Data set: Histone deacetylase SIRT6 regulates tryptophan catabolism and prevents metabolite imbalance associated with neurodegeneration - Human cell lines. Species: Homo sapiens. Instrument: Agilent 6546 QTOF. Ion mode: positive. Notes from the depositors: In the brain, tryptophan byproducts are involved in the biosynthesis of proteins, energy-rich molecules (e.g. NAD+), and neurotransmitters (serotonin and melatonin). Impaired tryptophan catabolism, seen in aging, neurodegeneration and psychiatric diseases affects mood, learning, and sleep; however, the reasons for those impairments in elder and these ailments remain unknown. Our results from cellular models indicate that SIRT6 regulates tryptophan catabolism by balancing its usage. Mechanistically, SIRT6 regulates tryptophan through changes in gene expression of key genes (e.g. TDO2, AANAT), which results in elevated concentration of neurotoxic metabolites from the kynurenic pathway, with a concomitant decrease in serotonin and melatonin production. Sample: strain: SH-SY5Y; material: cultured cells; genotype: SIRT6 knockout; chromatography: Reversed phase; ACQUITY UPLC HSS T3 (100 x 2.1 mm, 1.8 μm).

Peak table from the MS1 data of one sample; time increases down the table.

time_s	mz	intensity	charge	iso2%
137	198.037	3.8e4	-	-
137	241.079	3.7e4	-	-
137	491.156	3.2e4	-	-
137	959.134	2.9e4	-	-
137	492.125	2.8e4	-	-
137	458.233	2.6e4	-	-
137	322.076	2.4e4	-	-
137	651.114	2.2e4	-	-
137	853.041	2.1e4	-	-
137	288.202	2.1e4	-	-
137	115.075	1.8e4	-	-
137	189.069	1.7e4	-	-
137	264.144	1.6e4	-	-
138	659.137	1.3e5	1	-
138	162.112	1.2e5	-	-
138	881.031	1.1e5	1	15
138	229.154	8.8e4	-	-
138	681.118	7.3e4	-	-
138	499.115	7.1e4	-	-
138	630.069	6.7e4	1	-
138	344.058	5.7e4	-	-
138	172.040	4.9e4	-	-
138	485.271	4.4e4	-	-
138	233.113	4.0e4	-	-
138	545.958	3.9e4	-	-
138	368.028	3.1e4	-	-
138	521.097	2.6e4	-	-
138	875.023	2.3e4	-	-
138	402.093	2.0e4	-	-
138	513.137	1.7e4	-	-
138	342.072	1.6e4	-	-
140	657.121	7.1e4	1	-
140	226.045	6.4e4	-	-
140	686.097	6.2e4	1	-
140	903.012	5.3e4	1	34
140	652.051	5.2e4	1	-
140	739.182	5.2e4	1	-
140	351.040	5.0e4	-	-
140	332.181	4.5e4	-	-
140	924.994	4.4e4	1	-
140	679.103	3.8e4	1	-
140	703.100	3.6e4	-	-
140	567.939	3.3e4	-	-
140	348.212	3.1e4	-	-
140	254.149	2.7e4	-	-
140	278.116	2.6e4	-	-
140	461.223	2.3e4	-	-
140	132.369	2.2e4	-	-
140	283.126	2.1e4	-	-
140	513.989	2.0e4	-	-
140	257.115	2.0e4	-	-
140	725.082	1.9e4	-	-
140	589.920	1.6e4	-	-
140	623.101	1.6e4	-	-
141	374.036	1.4e5	1	-
141	573.948	1.4e5	1	-
141	215.139	9.5e4	1	-
141	249.180	6.5e4	-	-
141	214.068	6.4e4	-	-
141	323.181	5.2e4	-	-
141	132.323	4.3e4	3	-
141	132.313	4.3e4	-	-
141	335.157	4.1e4	-	-
141	192.086	3.9e4	-	-
141	132.339	3.5e4	-	-
141	705.040	3.4e4	-	-
141	132.354	3.0e4	-	-
141	614.090	2.6e4	-	-
141	373.023	2.6e4	-	-
141	636.072	2.5e4	-	-
141	526.959	2.3e4	-	-
141	708.079	2.2e4	-	-
141	132.385	2.2e4	-	-
141	450.019	2.1e4	-	-
141	379.121	2.1e4	-	-
141	236.998	2.0e4	-	-
141	132.472	1.9e4	-	-
141	132.461	1.9e4	-	-
141	132.416	1.8e4	-	-
141	132.891	1.8e4	-	-
141	132.861	1.7e4	-	-
141	312.165	1.7e4	-	-
141	727.022	1.6e4	-	-
141	845.085	1.6e4	-	-
142	271.092	1.2e5	1	-
142	114.066	1.0e5	-	-
142	185.032	9.2e4	-	-
142	232.025	8.9e4	-	-
142	293.074	8.6e4	-	-
142	371.192	8.1e4	1	-
142	595.929	6.4e4	-	-
142	387.100	5.7e4	-	-
142	87.093	5.4e4	-	-
142	416.260	4.5e4	1	-
142	823.101	3.9e4	1	-
142	615.085	3.8e4	1	-
142	341.137	3.8e4	-	-
142	87.106	3.3e4	-	-
142	265.111	3.2e4	-	-
142	431.995	3.2e4	-	-
142	749.005	2.6e4	-	-
142	867.067	2.2e4	-	-
142	527.111	2.2e4	-	-
142	438.241	2.0e4	-	-
142	131.118	1.9e4	-	-
142	432.237	1.8e4	-	-
142	585.070	1.8e4	-	-
142	132.867	1.8e4	-	-
142	132.876	1.7e4	-	-
142	482.218	1.7e4	-	-
142	307.159	1.7e4	-	-
142	447.056	1.6e4	-	-
142	365.117	1.6e4	-	-
143	234.024	1.1e5	-	-
143	366.115	6.8e4	-	-
143	175.119	6.6e4	-	-
143	344.133	5.6e4	-	-
143	505.973	5.3e4	-	-
143	132.065	5.1e4	3	-
143	527.955	4.3e4	-	-
143	192.039	3.7e4	-	-
143	147.112	3.4e4	-	-
143	236.021	3.0e4	-	-
143	291.982	2.8e4	-	-
143	445.059	2.4e4	-	-
143	712.134	2.2e4	-	-
143	293.979	2.0e4	-	-
143	389.097	1.9e4	-	-
143	132.444	1.9e4	-	-
143	249.998	1.8e4	-	-
143	399.144	1.8e4	-	-
143	132.493	1.7e4	-	-
145	768.121	1.2e5	1	10
145	812.084	1.0e5	1	-
145	176.037	1.0e5	-	-
145	132.251	9.5e4	1	-
145	146.165	7.9e4	-	-
145	196.058	7.4e4	-	-
145	834.066	4.5e4	1	-
145	219.026	4.0e4	-	-
145	334.147	3.3e4	-	-
145	241.058	3.2e4	-	-
145	211.053	3.2e4	-	-
145	142.938	2.7e4	-	-
145	90.055	2.5e4	-	-
145	713.989	2.3e4	1	-
145	856.047	2.2e4	-	-
145	198.019	2.0e4	-	-
145	156.042	1.7e4	-	-
146	225.084	1.0e5	-	-
146	189.123	8.2e4	-	-
146	212.043	4.5e4	-	-
146	338.055	4.1e4	-	-
146	396.014	2.8e4	-	-
146	294.092	2.3e4	-	-
146	399.186	2.1e4	-	-
146	333.108	2.1e4	-	-
146	674.033	2.1e4	-	-
146	311.126	2.1e4	-	-
146	211.105	1.6e4	-	-
147	203.052	1.1e5	-	-
147	324.988	1.0e5	-	-
147	178.971	7.1e4	-	-
147	691.974	5.7e4	-	-
147	713.956	4.8e4	-	-
147	346.970	3.9e4	-	-
147	514.044	3.5e4	-	-
147	735.938	3.3e4	-	-
147	357.212	3.3e4	-	-
147	318.980	3.0e4	-	-
147	108.042	2.9e4	-	-
147	332.048	2.8e4	-	-
147	272.110	2.5e4	-	-
147	536.026	2.5e4	-	-
147	549.936	2.4e4	-	-
147	692.007	2.3e4	1	-
148	241.154	8.3e4	-	-
148	184.979	5.9e4	-	-
148	384.088	5.1e4	-	-
148	438.153	4.7e4	-	-
148	307.063	4.5e4	-	-
148	242.938	3.8e4	-	-
148	678.939	3.8e4	-	-
148	285.082	3.5e4	-	-
148	119.034	3.4e4	-	-
148	73.028	2.5e4	-	-
148	346.062	2.5e4	-	-
148	403.229	2.4e4	-	-
148	345.223	2.3e4	-	-
148	340.961	1.8e4	-	-
148	55.017	1.7e4	-	-
148	182.030	1.6e4	-	-
150	329.041	1.0e5	-	-
150	145.037	8.9e4	-	-
150	277.175	7.9e4	-	-
150	138.052	6.8e4	-	-
150	354.126	6.1e4	-	-
150	203.139	5.5e4	-	-
150	245.149	4.2e4	-	-
150	220.956	4.1e4	-	-
150	207.024	4.0e4	-	-
150	332.145	3.5e4	-	-
150	351.023	2.2e4	-	-
150	289.048	2.1e4	-	-
150	376.171	1.8e4	-	-
150	103.039	1.7e4	-	-
151	307.083	1.2e5	2	-
151	316.136	8.0e4	-	-
151	170.042	2.9e4	-	-
151	112.037	2.4e4	-	-
151	86.060	2.3e4	-	-
151	85.028	2.2e4	-	-
151	128.070	1.9e4	-	-
152	435.269	8.5e4	-	-
152	212.091	4.5e4	-	-
152	218.346	4.5e4	-	-
152	159.065	4.5e4	-	-
152	249.053	4.2e4	-	-
152	298.079	2.9e4	-	-
152	218.361	2.5e4	-	-
152	218.381	2.4e4	-	-
152	256.094	2.0e4	-	-
152	181.047	1.7e4	-	-
152	164.073	1.6e4	-	-
153	162.058	5.3e4	-	-
153	341.181	4.4e4	1	-
153	113.021	4.2e4	-	-
153	146.044	3.4e4	-	-
153	168.026	3.3e4	-	-
153	157.083	2.9e4	-	-
153	548.089	2.8e4	2	-
153	142.047	2.8e4	-	-
153	265.085	2.7e4	-	-
153	537.098	2.3e4	2	-
153	332.561	2.1e4	2	-
153	251.173	1.9e4	-	-
155	220.063	5.9e4	-	-
155	143.068	5.0e4	-	-
155	472.239	4.9e4	1	-
155	180.101	4.0e4	-	-
155	589.281	2.7e4	-	-
155	503.135	2.6e4	-	-
155	135.003	2.4e4	-	-
155	127.038	2.2e4	-	-
155	180.014	2.1e4	-	-
155	149.018	1.9e4	-	-
155	87.044	1.6e4	-	-
156	481.153	8.5e4	1	-
156	394.065	7.9e4	-	-
156	459.171	4.4e4	-	-
156	416.047	4.0e4	-	-
156	144.102	3.4e4	-	-
156	143.031	2.8e4	-	-
156	218.132	2.5e4	-	-
156	388.057	2.4e4	-	-
157	382.121	4.1e4	-	-
157	279.100	3.9e4	-	-
157	329.181	2.7e4	-	-
157	360.139	2.2e4	-	-
157	454.182	2.2e4	-	-
157	150.022	1.7e4	-	-
157	328.131	1.6e4	-	-
158	189.123	1.1e5	-	-
158	184.058	8.9e4	-	-
158	101.003	2.5e4	-	-
158	459.114	2.3e4	-	-
160	203.081	7.2e4	1	-
160	243.074	4.7e4	-	-
160	162.076	4.3e4	-	-
160	338.118	3.4e4	-	-
160	265.055	2.2e4	-	-
160	233.099	2.1e4	-	-
160	332.110	1.7e4	-	-
161	134.045	5.8e4	-	-
161	312.095	5.6e4	-	-
161	201.073	4.3e4	-	-
161	451.092	4.3e4	-	-
161	104.107	4.0e4	-	-
161	218.982	3.8e4	-	-
161	198.052	3.1e4	-	-
161	247.102	2.5e4	-	-
161	181.026	2.4e4	-	-
161	269.112	2.3e4	-	-
161	405.233	2.2e4	-	-
161	303.144	1.7e4	-	-
162	326.145	9.9e4	1	-
162	274.139	5.5e4	-	-
162	263.096	5.0e4	-	-
162	144.065	4.0e4	-	-
162	191.040	3.9e4	-	-
162	106.050	3.5e4	-	-
162	166.047	3.0e4	-	-
162	136.048	2.5e4	-	-
162	156.138	2.2e4	-	-
162	279.229	2.1e4	-	-
162	256.820	1.7e4	-	-
163	82.945	7.7e4	-	-
163	138.906	6.8e4	-	-
163	298.114	3.4e4	-	-
163	198.862	2.1e4	-	-
165	210.076	5.1e4	-	-
165	140.903	4.5e4	-	-
165	245.149	3.6e4	-	-
165	98.919	2.4e4	-	-
165	148.004	2.0e4	-	-
165	618.872	1.8e4	-	-
166	96.922	5.8e4	-	-
166	196.865	2.2e4	-	-
166	192.024	1.7e4	-	-
166	653.888	1.6e4	-	-
166	390.186	1.6e4	-	-
167	239.102	7.8e4	-	-
167	261.084	2.0e4	-	-
167	195.122	1.8e4	-	-
168	310.139	8.2e4	1	-
168	97.088	3.9e4	-	-
168	137.071	3.6e4	-	-
168	218.102	3.6e4	-	-
168	253.118	2.8e4	-	-
168	169.047	2.1e4	-	-
168	375.223	2.0e4	-	-
168	105.602	1.8e4	-	-
168	429.197	1.8e4	-	-
170	200.091	6.0e4	-	-
170	265.111	4.0e4	-	-
170	316.126	2.7e4	-	-
170	256.058	2.2e4	-	-
170	262.066	2.0e4	-	-
171	241.079	1.2e5	-	-
171	217.154	1.2e5	-	-
171	372.083	6.7e4	1	-
171	378.094	6.3e4	1	-
171	137.046	5.9e4	-	-
171	173.128	4.6e4	-	-
171	195.110	4.6e4	-	-
171	305.085	4.5e4	-	-
171	283.103	4.4e4	-	-
171	441.104	3.3e4	-	-
171	257.053	3.3e4	-	-
171	385.219	2.8e4	-	-
171	175.086	2.5e4	-	-
171	400.076	1.9e4	-	-
171	157.047	1.8e4	-	-
171	232.154	1.8e4	-	-
171	261.144	1.7e4	-	-
172	408.106	7.7e4	1	-
172	172.042	6.9e4	1	-
172	247.110	3.4e4	-	-
172	419.122	2.3e4	-	-
172	430.088	2.1e4	-	-
173	378.132	6.5e4	1	-
173	220.063	4.4e4	-	-
173	229.154	3.4e4	-	-
173	625.004	3.2e4	-	-
173	688.154	3.0e4	1	-
173	387.234	2.9e4	-	-
173	190.053	2.4e4	-	-
173	307.260	1.7e4	-	-
173	149.064	1.7e4	-	-
175	710.137	2.7e4	1	-
175	628.900	2.3e4	-	-
175	344.581	2.1e4	-	-
175	646.986	1.8e4	-	-
176	250.093	1.0e5	1	-
176	429.244	4.8e4	1	-
176	603.022	4.3e4	-	-
176	577.245	4.0e4	1	-
176	380.147	3.5e4	-	-
176	483.991	3.3e4	-	-
176	362.155	2.6e4	-	-
177	267.133	7.5e4	1	-
177	230.138	6.0e4	-	-
177	151.035	3.7e4	-	-
177	430.265	2.0e4	-	-
177	313.074	1.7e4	-	-
178	269.110	1.3e5	1	-
178	100.112	1.2e5	-	-
178	291.092	4.0e4	-	-
178	211.107	3.9e4	-	-
178	235.111	3.4e4	-	-
178	61.007	1.6e4	-	-
180	174.112	5.0e4	-	-
180	110.008	1.8e4	-	-
181	73.532	6.7e4	-	-
181	854.121	1.6e4	1	-
182	262.164	1.3e5	1	-
182	186.019	9.5e4	-	-
182	560.266	8.5e4	1	-
182	276.143	6.4e4	1	-
182	280.637	4.7e4	2	-
182	122.027	4.4e4	-	-
182	143.068	4.3e4	-	-
182	208.001	3.8e4	-	-
182	334.154	3.5e4	-	-
182	582.248	2.9e4	-	-
182	443.213	2.6e4	1	-
182	578.923	2.4e4	-	-
182	362.101	2.4e4	-	-
182	146.154	1.7e4	-	-
182	471.208	1.7e4	-	-
